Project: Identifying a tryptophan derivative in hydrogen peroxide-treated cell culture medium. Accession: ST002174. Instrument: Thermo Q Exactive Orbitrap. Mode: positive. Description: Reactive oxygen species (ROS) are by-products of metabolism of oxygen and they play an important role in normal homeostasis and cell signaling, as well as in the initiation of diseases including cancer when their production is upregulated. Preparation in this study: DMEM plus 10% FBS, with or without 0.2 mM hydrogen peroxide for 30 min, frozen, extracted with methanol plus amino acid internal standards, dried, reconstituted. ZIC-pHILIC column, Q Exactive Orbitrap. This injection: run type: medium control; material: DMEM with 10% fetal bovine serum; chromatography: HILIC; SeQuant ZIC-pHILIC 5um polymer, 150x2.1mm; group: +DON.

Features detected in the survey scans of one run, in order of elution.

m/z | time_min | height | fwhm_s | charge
240.0277 | 8.10 | 4.8e4 | 16 | -
144.0807 | 8.10 | 4.3e4 | 17 | -
416.1836 | 8.10 | 2.7e4 | 18 | -
227.1130 | 8.10 | 2.6e4 | 21 | -
299.1625 | 8.10 | 2.6e4 | 8 | -
207.1032 | 8.10 | 2.1e4 | 12 | -
138.0181 | 8.12 | 3.9e4 | 13 | -
88.0610 | 8.14 | 1.4e5 | 12 | -
88.0909 | 8.14 | 1.3e5 | 9 | -
88.0616 | 8.19 | 8.6e4 | 5 | -
138.0547 | 8.19 | 5.8e4 | 13 | -
89.0732 | 8.19 | 2.6e4 | 12 | -
144.9510 | 8.19 | 2.2e4 | 20 | -
191.1020 | 8.21 | 2.8e4 | 17 | -
186.0756 | 8.23 | 2.2e4 | 18 | -
244.0784 | 8.26 | 1.7e5 | 16 | 1
157.0604 | 8.26 | 5.7e4 | 20 | -
222.0966 | 8.26 | 5.2e4 | 17 | -
78.9563 | 8.26 | 2.4e4 | 54 | -
140.9589 | 8.26 | 2.2e4 | 37 | -
204.0861 | 8.28 | 1.0e5 | 17 | -
187.1072 | 8.28 | 7.0e4 | 22 | -
173.0417 | 8.30 | 3.8e4 | 19 | -
266.0738 | 8.30 | 3.3e4 | 16 | -
244.0920 | 8.32 | 1.9e5 | 15 | 1
221.0913 | 8.32 | 3.8e4 | 26 | -
112.0508 | 8.35 | 2.1e5 | 18 | 1
145.0469 | 8.35 | 3.9e4 | 15 | -
204.1338 | 8.37 | 4.4e4 | 18 | -
172.0713 | 8.39 | 2.1e5 | 15 | 1
210.1347 | 8.39 | 3.3e4 | 16 | -
194.1018 | 8.39 | 2.7e4 | 18 | -
194.0476 | 8.39 | 2.4e4 | 39 | -
144.9274 | 8.41 | 4.5e4 | 37 | -
124.0411 | 8.41 | 3.8e4 | 7 | -
126.0551 | 8.41 | 2.4e4 | 20 | -
104.0900 | 8.44 | 2.4e4 | 80 | -
120.0657 | 8.46 | 5.4e4 | 54 | -
237.0862 | 8.46 | 5.4e4 | 20 | -
257.1235 | 8.46 | 3.7e4 | 22 | -
213.0727 | 8.46 | 2.9e4 | 29 | -
122.0936 | 8.46 | 2.2e4 | 14 | -
217.1178 | 8.48 | 4.7e4 | 22 | -
100.0398 | 8.48 | 4.5e4 | 25 | -
299.1091 | 8.48 | 3.7e4 | 45 | -
267.0579 | 8.48 | 3.5e4 | 15 | -
218.9358 | 8.48 | 3.2e4 | 34 | -
261.1201 | 8.48 | 2.8e4 | 43 | -
182.0478 | 8.48 | 2.7e4 | 15 | -
144.9499 | 8.48 | 2.7e4 | 92 | -
168.9456 | 8.48 | 2.4e4 | 31 | -
315.1573 | 8.48 | 2.3e4 | 62 | -
256.0581 | 8.55 | 2.2e4 | 54 | -
97.9918 | 8.57 | 2.6e5 | 65 | -
127.0503 | 8.57 | 2.1e5 | 18 | 1
198.1232 | 8.57 | 1.7e5 | 14 | -
141.0508 | 8.57 | 9.9e4 | 27 | -
156.0763 | 8.57 | 9.1e4 | 47 | -
148.0966 | 8.57 | 7.9e4 | 14 | -
120.1021 | 8.57 | 7.0e4 | 12 | -
137.9838 | 8.57 | 6.4e4 | 34 | -
122.0065 | 8.57 | 4.5e4 | 31 | -
396.9149 | 8.57 | 3.8e4 | 58 | 1
278.9022 | 8.57 | 3.5e4 | 34 | -
120.9724 | 8.57 | 3.5e4 | 29 | -
229.1539 | 8.57 | 3.1e4 | 19 | -
391.9595 | 8.57 | 3.1e4 | 35 | -
202.9210 | 8.57 | 3.0e4 | 27 | -
96.9578 | 8.57 | 2.7e4 | 30 | -
203.9550 | 8.57 | 2.7e4 | 37 | -
405.1983 | 8.57 | 2.7e4 | 54 | -
474.8924 | 8.57 | 2.4e4 | 59 | -
203.0520 | 8.57 | 2.2e4 | 24 | -
145.0142 | 8.57 | 2.1e4 | 12 | -
162.9287 | 8.60 | 2.6e4 | 30 | -
174.0382 | 8.60 | 2.2e4 | 20 | -
112.0998 | 8.62 | 2.5e4 | 12 | -
337.1131 | 8.69 | 2.3e4 | 19 | -
220.0397 | 8.69 | 2.1e4 | 24 | -
103.0506 | 8.71 | 1.6e5 | 13 | -
288.2020 | 8.71 | 6.4e4 | 24 | -
130.0863 | 8.71 | 5.8e4 | 19 | -
221.0737 | 8.71 | 4.8e4 | 21 | -
178.1067 | 8.71 | 3.8e4 | 15 | -
252.1182 | 8.71 | 3.6e4 | 12 | -
260.1960 | 8.71 | 2.8e4 | 23 | -
237.1086 | 8.71 | 2.7e4 | 20 | -
235.0915 | 8.73 | 1.7e5 | 13 | 1
118.0646 | 8.73 | 1.3e5 | 8 | -
237.0513 | 8.73 | 5.2e4 | 21 | -
217.0809 | 8.73 | 2.2e4 | 17 | -
352.1701 | 8.76 | 2.2e5 | 12 | 1
127.1228 | 8.76 | 6.4e4 | 20 | -
73.0766 | 8.76 | 6.1e4 | 7 | -
212.2621 | 8.76 | 2.5e4 | 24 | -
134.0810 | 8.76 | 2.3e4 | 17 | -
146.0811 | 8.76 | 2.2e4 | 20 | -
168.0682 | 8.76 | 2.1e4 | 20 | -
72.0701 | 8.78 | 1.9e5 | 13 | -
212.0377 | 8.78 | 1.6e5 | 19 | -
358.1838 | 8.78 | 6.6e4 | 12 | -
468.1609 | 8.78 | 4.1e4 | 13 | -
84.0813 | 8.78 | 3.7e4 | 20 | -
336.1193 | 8.78 | 3.2e4 | 14 | -
229.1176 | 8.78 | 2.7e4 | 9 | -
342.1333 | 8.78 | 2.3e4 | 14 | -
140.0678 | 8.80 | 5.7e4 | 13 | -
80.0500 | 8.80 | 3.9e4 | 17 | -
304.1738 | 8.80 | 3.4e4 | 14 | -
335.1866 | 8.80 | 2.6e4 | 13 | -
121.9580 | 8.80 | 2.5e4 | 43 | -
176.0912 | 8.80 | 2.4e4 | 43 | -
122.0064 | 8.80 | 2.4e4 | 16 | -
263.1343 | 8.80 | 2.3e4 | 18 | -
320.1419 | 8.80 | 2.1e4 | 14 | -
162.0496 | 8.82 | 2.6e5 | 16 | -
212.1497 | 8.82 | 1.7e5 | 18 | -
76.0885 | 8.82 | 9.5e4 | 13 | -
96.0812 | 8.82 | 8.4e4 | 13 | -
222.1078 | 8.82 | 7.6e4 | 17 | -
196.0628 | 8.82 | 7.6e4 | 18 | -
159.1122 | 8.82 | 6.9e4 | 12 | -
329.1727 | 8.82 | 6.4e4 | 16 | -
314.1375 | 8.82 | 6.1e4 | 14 | -
202.0418 | 8.82 | 6.1e4 | 21 | -
320.1513 | 8.82 | 4.1e4 | 14 | -
165.1260 | 8.82 | 3.9e4 | 12 | -
394.2059 | 8.82 | 3.8e4 | 17 | -
202.0766 | 8.82 | 3.8e4 | 14 | -
100.0946 | 8.82 | 3.6e4 | 12 | -
374.2122 | 8.82 | 3.3e4 | 13 | -
356.2166 | 8.82 | 3.0e4 | 13 | -
373.1366 | 8.82 | 3.0e4 | 12 | -
307.1237 | 8.82 | 3.0e4 | 13 | -
380.2258 | 8.82 | 3.0e4 | 11 | -
244.0990 | 8.82 | 2.7e4 | 17 | -
279.1118 | 8.82 | 2.7e4 | 17 | -
500.2950 | 8.82 | 2.1e4 | 11 | -
238.0854 | 8.84 | 8.3e4 | 20 | -
165.0876 | 8.84 | 4.7e4 | 71 | -
298.1602 | 8.84 | 4.2e4 | 16 | -
301.1100 | 8.84 | 4.0e4 | 14 | -
210.1232 | 8.84 | 2.6e4 | 24 | -
326.1557 | 8.84 | 2.1e4 | 12 | -
124.0752 | 8.86 | 2.8e5 | 7 | -
72.0704 | 8.86 | 2.0e5 | 7 | -
124.1257 | 8.86 | 1.8e5 | 9 | -
118.1560 | 8.86 | 1.2e5 | 13 | -
77.0793 | 8.86 | 6.7e4 | 12 | -
124.1751 | 8.86 | 4.7e4 | 16 | -
166.0718 | 8.86 | 4.4e4 | 17 | -
73.0782 | 8.86 | 4.2e4 | 14 | -
72.1146 | 8.86 | 3.6e4 | 14 | -
184.1802 | 8.86 | 2.2e4 | 28 | -
168.0633 | 8.88 | 6.4e4 | 18 | -
124.0428 | 8.88 | 4.0e4 | 11 | -
122.0593 | 8.91 | 1.9e5 | 5 | -
213.0934 | 8.91 | 4.1e4 | 11 | -
228.1218 | 8.91 | 3.6e4 | 20 | -
118.0639 | 8.93 | 2.4e5 | 7 | -
284.0977 | 8.93 | 1.8e5 | 16 | 1
124.0870 | 8.93 | 1.3e5 | 23 | -
152.0561 | 8.93 | 8.2e4 | 17 | -
156.1014 | 8.93 | 2.8e4 | 10 | -
467.1872 | 8.93 | 2.6e4 | 44 | -
401.8859 | 8.93 | 2.4e4 | 21 | -
208.0557 | 8.93 | 2.1e4 | 20 | -
306.0796 | 8.95 | 2.7e5 | 16 | 1
95.0244 | 8.95 | 1.9e5 | 21 | -
147.9831 | 8.95 | 4.6e4 | 5 | -
444.4029 | 8.95 | 3.1e4 | 37 | -
77.0798 | 8.95 | 2.6e4 | 16 | -
469.2753 | 8.95 | 2.4e4 | 28 | -
218.1126 | 8.95 | 2.1e4 | 19 | -
322.0535 | 8.97 | 5.8e4 | 15 | -
166.0475 | 8.97 | 5.5e4 | 5 | -
127.0727 | 8.97 | 5.1e4 | 84 | -
140.0209 | 8.97 | 2.2e4 | 11 | -
118.0512 | 8.97 | 2.1e4 | 39 | -
215.2223 | 9.00 | 3.0e4 | 81 | -
382.8753 | 9.00 | 2.9e4 | 28 | -
121.1057 | 9.00 | 2.6e4 | 10 | -
213.1589 | 9.00 | 2.4e4 | 55 | -
123.0912 | 9.02 | 1.1e5 | 14 | -
125.0379 | 9.02 | 7.8e4 | 102 | -
242.0835 | 9.02 | 3.2e4 | 13 | -
71.0627 | 9.02 | 3.0e4 | 13 | -
177.0870 | 9.02 | 2.8e4 | 41 | -
162.9284 | 9.02 | 2.7e4 | 13 | -
119.0097 | 9.02 | 2.6e4 | 17 | -
226.1935 | 9.02 | 2.5e4 | 26 | -
163.1104 | 9.04 | 1.3e5 | 15 | -
144.0660 | 9.04 | 1.2e5 | 15 | -
123.0882 | 9.04 | 6.8e4 | 15 | -
143.0690 | 9.04 | 6.2e4 | 14 | -
121.7112 | 9.04 | 3.8e4 | 13 | -
199.1684 | 9.04 | 3.7e4 | 13 | -
122.4585 | 9.04 | 3.5e4 | 13 | -
120.1079 | 9.04 | 3.3e4 | 15 | -
227.0300 | 9.04 | 3.2e4 | 14 | -
226.1909 | 9.04 | 3.0e4 | 24 | -
257.1484 | 9.04 | 3.0e4 | 13 | -
278.9019 | 9.04 | 2.9e4 | 18 | -
461.6164 | 9.04 | 2.6e4 | 14 | -
157.0780 | 9.04 | 2.3e4 | 33 | -
218.9355 | 9.04 | 2.2e4 | 21 | -
320.2421 | 9.04 | 2.2e4 | 40 | -
215.1567 | 9.04 | 2.1e4 | 34 | -
333.1709 | 9.07 | 2.3e5 | 21 | 1
224.1119 | 9.07 | 1.5e5 | 17 | -
241.1535 | 9.07 | 1.4e5 | 21 | 1
246.0937 | 9.07 | 1.2e5 | 10 | -
166.0477 | 9.07 | 1.0e5 | 10 | -
243.1605 | 9.07 | 8.6e4 | 11 | -
327.1570 | 9.07 | 6.3e4 | 19 | -
124.0411 | 9.07 | 5.5e4 | 42 | -
206.0399 | 9.07 | 5.4e4 | 8 | -
117.0506 | 9.07 | 5.3e4 | 15 | -
165.0507 | 9.07 | 5.1e4 | 9 | -
304.2471 | 9.07 | 4.1e4 | 12 | -
237.1469 | 9.07 | 4.0e4 | 10 | -
121.7141 | 9.07 | 3.9e4 | 13 | -
122.4556 | 9.07 | 3.1e4 | 17 | -
186.1481 | 9.07 | 3.1e4 | 25 | -
199.0639 | 9.07 | 2.6e4 | 14 | -
224.0349 | 9.07 | 2.6e4 | 17 | -
133.8412 | 9.07 | 2.5e4 | 24 | -
225.1090 | 9.07 | 2.5e4 | 18 | -
328.1604 | 9.07 | 2.4e4 | 17 | -
330.1672 | 9.07 | 2.3e4 | 21 | -
386.1561 | 9.07 | 2.1e4 | 11 | -
244.0935 | 9.09 | 2.8e5 | 21 | -
123.0925 | 9.09 | 7.3e4 | 10 | -
200.0609 | 9.09 | 6.3e4 | 14 | -
225.0319 | 9.09 | 5.6e4 | 13 | -
242.1634 | 9.09 | 5.5e4 | 11 | -
226.1060 | 9.09 | 4.5e4 | 13 | -
138.0522 | 9.09 | 4.4e4 | 13 | -
307.0636 | 9.09 | 4.1e4 | 25 | -
160.1804 | 9.09 | 3.3e4 | 64 | -
93.0407 | 9.09 | 2.7e4 | 45 | -
628.3179 | 9.09 | 2.7e4 | 29 | -
186.9353 | 9.09 | 2.5e4 | 28 | -
191.0909 | 9.09 | 2.4e4 | 42 | -
600.2818 | 9.09 | 2.4e4 | 76 | -
279.0923 | 9.09 | 2.3e4 | 34 | -
285.0818 | 9.09 | 2.2e4 | 15 | -
100.5293 | 9.09 | 2.1e4 | 27 | -
332.1739 | 9.12 | 8.7e4 | 21 | -
162.1133 | 9.12 | 6.6e4 | 11 | -
73.0758 | 9.12 | 6.5e4 | 17 | -
165.0673 | 9.12 | 4.4e4 | 90 | -
157.0967 | 9.12 | 4.0e4 | 16 | -
189.1226 | 9.12 | 3.7e4 | 24 | -
160.0338 | 9.12 | 3.6e4 | 11 | -
121.7113 | 9.12 | 3.0e4 | 10 | -
279.2496 | 9.12 | 2.9e4 | 15 | -
241.0494 | 9.12 | 2.8e4 | 10 | -
213.0931 | 9.12 | 2.8e4 | 7 | -
904.7825 | 9.12 | 2.5e4 | 28 | -
115.0949 | 9.12 | 2.3e4 | 34 | -
119.1043 | 9.14 | 1.8e5 | 15 | -
119.0567 | 9.14 | 1.2e5 | 17 | -
75.0879 | 9.14 | 8.3e4 | 15 | -
300.6442 | 9.14 | 4.3e4 | 17 | -
266.0752 | 9.14 | 3.8e4 | 11 | -
353.4255 | 9.14 | 2.8e4 | 18 | -
121.7146 | 9.14 | 2.8e4 | 15 | -
461.6236 | 9.14 | 2.7e4 | 18 | -
70.0764 | 9.14 | 2.4e4 | 8 | -
126.0548 | 9.14 | 2.4e4 | 20 | -
295.1570 | 9.14 | 2.2e4 | 49 | -
158.0919 | 9.16 | 1.9e5 | 14 | -
121.1596 | 9.16 | 9.6e4 | 14 | -
122.0994 | 9.16 | 5.7e4 | 14 | -
143.0393 | 9.16 | 2.9e4 | 29 | -
121.9898 | 9.16 | 2.2e4 | 7 | -
143.0812 | 9.18 | 2.9e4 | 22 | -
209.2006 | 9.18 | 2.5e4 | 50 | -
206.0661 | 9.18 | 2.4e4 | 73 | -
123.9548 | 9.18 | 2.1e4 | 8 | -
182.0352 | 9.23 | 1.5e5 | 6 | -
192.0580 | 9.23 | 9.4e4 | 11 | -
142.0860 | 9.23 | 2.5e4 | 59 | -
98.0605 | 9.23 | 2.4e4 | 93 | -
166.0575 | 9.25 | 2.4e5 | 7 | 1
192.1554 | 9.25 | 1.5e5 | 7 | -
165.0918 | 9.25 | 3.6e4 | 17 | -
176.0911 | 9.25 | 2.6e4 | 16 | -
174.1596 | 9.28 | 1.4e5 | 17 | -
191.9626 | 9.28 | 6.1e4 | 11 | -
211.9258 | 9.28 | 4.2e4 | 15 | -
192.2521 | 9.28 | 3.6e4 | 11 | -
270.0846 | 9.28 | 3.4e4 | 18 | -
212.2619 | 9.28 | 2.9e4 | 42 | -
92.0581 | 9.28 | 2.5e4 | 18 | -
135.1167 | 9.28 | 2.4e4 | 73 | -
256.0805 | 9.28 | 2.4e4 | 15 | -
81.0453 | 9.28 | 2.4e4 | 79 | -
223.1069 | 9.30 | 1.1e5 | 6 | -
393.1677 | 9.30 | 1.1e5 | 11 | 1
175.0573 | 9.30 | 9.9e4 | 15 | -
180.0439 | 9.30 | 8.9e4 | 80 | -
229.1538 | 9.30 | 8.6e4 | 15 | -
220.0701 | 9.30 | 7.7e4 | 13 | -
288.2019 | 9.30 | 7.6e4 | 17 | -
214.0981 | 9.30 | 7.4e4 | 28 | -
233.1342 | 9.30 | 6.7e4 | 6 | -
366.1147 | 9.30 | 6.7e4 | 17 | -
354.1600 | 9.30 | 6.1e4 | 13 | -
373.1811 | 9.30 | 5.4e4 | 13 | -
136.0469 | 9.30 | 5.4e4 | 13 | -
302.0800 | 9.30 | 5.3e4 | 18 | -
260.0575 | 9.30 | 5.0e4 | 17 | -
105.0426 | 9.30 | 5.0e4 | 24 | -
286.1025 | 9.30 | 4.4e4 | 19 | -
129.0916 | 9.30 | 4.2e4 | 14 | -
376.1420 | 9.30 | 3.6e4 | 17 | -
213.0934 | 9.30 | 3.5e4 | 18 | -
164.0700 | 9.30 | 3.4e4 | 13 | -
439.1267 | 9.30 | 3.3e4 | 14 | -
129.0641 | 9.30 | 3.0e4 | 14 | -
301.0462 | 9.30 | 2.9e4 | 13 | -
145.1307 | 9.30 | 2.7e4 | 15 | -
114.0664 | 9.30 | 2.7e4 | 26 | -
242.0181 | 9.30 | 2.7e4 | 18 | -
111.0811 | 9.30 | 2.5e4 | 13 | -
145.0864 | 9.30 | 2.5e4 | 15 | -
170.0958 | 9.30 | 2.4e4 | 15 | -
298.0472 | 9.30 | 2.4e4 | 11 | -
155.0703 | 9.30 | 2.3e4 | 11 | -
437.1318 | 9.30 | 2.3e4 | 14 | -
461.6199 | 9.30 | 2.2e4 | 11 | -
276.0652 | 9.33 | 1.7e5 | 11 | -
173.0811 | 9.33 | 1.4e5 | 11 | -
403.1950 | 9.33 | 7.0e4 | 13 | -
191.1107 | 9.33 | 6.0e4 | 14 | -
136.1041 | 9.33 | 4.5e4 | 13 | -
312.1073 | 9.33 | 3.2e4 | 18 | -
107.0493 | 9.33 | 2.4e4 | 13 | -
103.9555 | 9.33 | 2.3e4 | 44 | -
126.0774 | 9.33 | 2.3e4 | 22 | -
182.1260 | 9.35 | 2.7e5 | 10 | 1
98.0781 | 9.35 | 2.2e5 | 14 | -
118.0653 | 9.35 | 1.8e5 | 14 | -
212.1515 | 9.35 | 1.2e5 | 11 | -
144.0960 | 9.35 | 9.4e4 | 14 | -
183.0780 | 9.35 | 8.1e4 | 14 | -
248.0260 | 9.35 | 5.0e4 | 21 | -
198.0382 | 9.35 | 4.4e4 | 11 | -
75.1004 | 9.35 | 4.2e4 | 84 | -
198.1400 | 9.35 | 3.8e4 | 8 | -
103.0546 | 9.35 | 3.3e4 | 13 | -
295.0957 | 9.35 | 2.7e4 | 21 | -
109.0651 | 9.35 | 2.7e4 | 13 | -
186.1847 | 9.35 | 2.4e4 | 92 | -
411.1278 | 9.35 | 2.3e4 | 15 | -
156.0740 | 9.37 | 2.7e5 | 13 | -
100.1125 | 9.37 | 2.6e5 | 13 | -
250.0500 | 9.37 | 2.3e5 | 43 | -
212.0387 | 9.37 | 1.5e5 | 13 | -
101.0696 | 9.37 | 1.3e5 | 14 | -
121.0651 | 9.37 | 9.1e4 | 17 | -
344.1329 | 9.37 | 8.3e4 | 21 | -
261.0535 | 9.37 | 4.6e4 | 18 | -
137.0595 | 9.37 | 3.6e4 | 17 | -
220.0361 | 9.37 | 3.5e4 | 15 | -
296.1298 | 9.37 | 3.5e4 | 18 | -
363.1535 | 9.37 | 3.2e4 | 13 | -
183.0396 | 9.37 | 3.0e4 | 14 | -
271.0807 | 9.37 | 2.9e4 | 21 | -
252.1443 | 9.37 | 2.7e4 | 19 | -
260.0197 | 9.37 | 2.6e4 | 18 | -
230.0634 | 9.37 | 2.5e4 | 17 | -
182.1241 | 9.40 | 2.2e5 | 5 | 1
247.1279 | 9.40 | 4.3e4 | 12 | -
136.0460 | 9.40 | 3.9e4 | 10 | -
190.1011 | 9.40 | 3.3e4 | 15 | -
243.1079 | 9.40 | 2.9e4 | 15 | -
131.1179 | 9.40 | 2.6e4 | 18 | -
134.0811 | 9.42 | 1.6e5 | 15 | -
204.0860 | 9.42 | 4.1e4 | 24 | -
315.1573 | 9.42 | 3.2e4 | 21 | -
136.1048 | 9.42 | 2.7e4 | 12 | -
240.1067 | 9.42 | 2.7e4 | 13 | -
285.0684 | 9.42 | 2.6e4 | 21 | -
187.1073 | 9.42 | 2.1e4 | 28 | -
182.0369 | 9.44 | 1.6e5 | 9 | -
146.0810 | 9.44 | 1.3e5 | 14 | -
173.0918 | 9.44 | 1.1e5 | 15 | -
258.0533 | 9.44 | 4.2e4 | 22 | -
194.1169 | 9.44 | 3.3e4 | 55 | -
122.0715 | 9.44 | 2.2e4 | 35 | -
192.0604 | 9.46 | 1.2e5 | 11 | -
156.0759 | 9.46 | 1.0e5 | 26 | -
162.0746 | 9.46 | 4.7e4 | 11 | -
178.1085 | 9.48 | 5.0e4 | 15 | -
244.1283 | 9.48 | 3.8e4 | 14 | -
166.0640 | 9.48 | 3.6e4 | 107 | -
203.2224 | 9.51 | 1.5e5 | 135 | -
